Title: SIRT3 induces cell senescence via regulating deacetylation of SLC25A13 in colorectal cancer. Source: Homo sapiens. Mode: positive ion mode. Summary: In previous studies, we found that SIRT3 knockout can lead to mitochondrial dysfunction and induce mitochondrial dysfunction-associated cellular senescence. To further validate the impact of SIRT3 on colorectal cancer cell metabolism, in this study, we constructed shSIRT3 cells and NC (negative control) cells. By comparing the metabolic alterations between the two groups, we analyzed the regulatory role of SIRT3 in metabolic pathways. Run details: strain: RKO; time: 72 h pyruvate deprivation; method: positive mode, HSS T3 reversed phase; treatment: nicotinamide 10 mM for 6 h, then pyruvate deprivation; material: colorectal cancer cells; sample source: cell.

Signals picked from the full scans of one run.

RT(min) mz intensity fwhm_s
1.33 115.112 7.4e6 4
1.33 409.958 6.8e6 3
1.33 431.940 4.8e6 4
1.35 118.086 2.9e7 3
1.35 254.149 9.9e6 3
1.36 137.070 2.9e8 3
1.36 162.112 9.8e7 3
1.36 84.081 3.4e7 7
1.36 89.060 1.6e7 10
1.36 262.905 7.7e6 7
1.36 283.017 6.8e6 6
1.37 120.966 5.4e6 8
1.39 265.110 5.8e7 3
1.39 173.041 1.8e7 3
1.39 99.080 8.2e6 28
1.39 115.112 8.2e6 24
1.39 279.117 5.3e6 3
1.40 84.081 3.2e7 5
1.40 115.036 3.1e7 2
1.40 75.044 7.2e6 11
1.40 354.075 4.8e6 4
1.42 132.076 1.4e9 3
1.42 133.079 6.1e7 3
1.42 263.145 5.3e7 3
1.42 178.070 1.6e7 3
1.42 244.078 1.5e7 6
1.42 204.086 1.5e7 3
1.42 332.093 1.5e7 3
1.42 133.073 1.5e7 3
1.42 310.111 1.1e7 3
1.42 114.066 8.9e6 6
1.42 335.062 8.2e6 3
1.42 306.128 6.9e6 3
1.42 112.050 5.6e6 3
1.42 186.075 5.6e6 4
1.42 138.054 5.5e6 3
1.42 205.081 5.4e6 3
1.42 280.101 5.2e6 3
1.43 116.070 1.0e9 3
1.43 204.122 3.7e7 3
1.43 630.067 2.6e7 3
1.43 146.117 2.6e7 3
1.43 348.068 2.0e7 3
1.43 203.149 1.8e7 3
1.43 608.085 1.7e7 3
1.43 138.052 1.7e7 3
1.43 652.049 1.6e7 3
1.43 154.058 1.6e7 3
1.43 364.063 1.1e7 3
1.43 136.048 1.0e7 3
1.43 324.057 8.7e6 3
1.43 224.127 6.9e6 4
1.43 162.075 6.3e6 3
1.43 144.065 4.9e6 4
1.44 674.031 5.7e6 4
1.46 157.010 6.7e6 6
1.46 178.992 6.7e6 4
1.47 79.022 1.7e7 9
1.49 80.948 1.7e7 12
1.49 82.945 6.6e6 11
1.49 140.068 4.5e6 4
1.50 118.086 8.0e7 6
1.50 307.082 4.4e7 7
1.50 613.156 1.2e7 7
1.50 635.138 8.4e6 6
1.50 256.819 5.4e6 8
1.50 657.120 5.3e6 6
1.50 138.906 4.6e6 10
1.55 175.118 6.6e6 11
1.55 184.072 5.1e6 18
1.56 164.929 1.1e7 12
1.58 147.076 1.1e7 8
1.58 203.052 5.6e6 18
1.63 98.984 2.8e7 3
1.66 130.049 1.5e7 10
1.68 148.060 2.3e7 28
1.68 137.070 1.7e7 19
1.71 98.984 4.0e7 4
1.71 116.070 2.5e7 4
1.82 116.070 3.1e7 17
1.82 157.010 6.9e6 8
1.91 118.086 9.6e7 7
1.94 99.080 9.6e6 24
1.97 150.058 2.9e7 4
2.00 115.112 9.0e6 23
2.00 90.948 5.3e6 21
2.03 113.034 2.3e7 18
2.07 133.031 1.3e7 9
2.07 98.984 1.2e7 10
2.07 153.059 5.4e6 5
2.08 127.039 1.0e7 54
2.10 136.061 1.7e7 4
2.10 166.052 1.1e7 29
2.10 145.049 9.0e6 50
2.10 207.965 5.2e6 18
2.13 233.981 1.3e7 11
2.13 148.042 1.1e7 17
2.14 115.111 8.9e6 5
2.15 113.034 5.7e7 5
2.15 89.060 1.6e7 34
